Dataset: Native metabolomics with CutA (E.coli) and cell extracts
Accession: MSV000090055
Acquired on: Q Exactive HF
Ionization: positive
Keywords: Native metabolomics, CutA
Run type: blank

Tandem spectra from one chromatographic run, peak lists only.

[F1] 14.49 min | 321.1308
m/e,Relative intensity
85.8864,2
91.0228,2
95.0438,2
112.8960,49
114.8933,23
202.8954,2
215.1220,2
290.3472,2
321.1308,100

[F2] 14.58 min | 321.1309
m/e,Relative intensity
62.0555,1
71.9787,2
112.8960,49
114.8933,21
116.9882,2
131.0893,1
162.9869,1
195.9794,2
230.8988,2
245.7791,2
249.8310,2
303.3286,3
321.1308,100

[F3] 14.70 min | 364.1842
m/e,Relative intensity
112.8959,10
220.7506,15
303.3165,4
364.1849,100

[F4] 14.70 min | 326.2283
m/e,Relative intensity
56.0502,4
58.0659,2
86.0608,2
142.0860,3
160.0968,100
205.1546,24
326.2285,14

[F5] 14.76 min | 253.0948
m/e,Relative intensity
120.1024,12
132.1017,23
133.0347,13
161.0298,93
179.0408,16
227.7636,9
228.0908,97
246.1021,25
253.0936,100

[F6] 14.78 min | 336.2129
m/e,Relative intensity
104.0713,25
122.0813,100
197.1296,6
303.3267,5

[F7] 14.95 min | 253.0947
m/e,Relative intensity
100.9386,5
132.1017,6
161.0293,23
178.9129,6
222.1656,17
228.0906,37
246.1003,11
253.0950,100

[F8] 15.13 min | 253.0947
m/e,Relative intensity
50.0784,5
61.0077,5
161.0296,22
206.9563,6
228.0901,38
246.0989,9
253.0946,100

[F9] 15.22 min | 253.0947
m/e,Relative intensity
58.8927,6
97.0007,6
130.9988,6
161.0293,17
222.1543,19
228.0907,38
246.1018,7
253.0945,100

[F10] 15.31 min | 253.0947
m/e,Relative intensity
161.0287,20
228.0900,38
246.1001,16
253.0947,100

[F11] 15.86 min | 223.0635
m/e,Relative intensity
56.9655,18
73.0473,3
74.9757,2
91.0580,6
98.9758,2
100.9912,4
112.9909,4
119.0015,3
131.0016,28
149.0121,100
167.0227,24
172.0282,3
207.0338,5
209.0111,5
223.0633,12

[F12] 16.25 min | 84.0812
m/e,Relative intensity
53.0027,23
56.0501,100
67.0295,11
84.0813,83
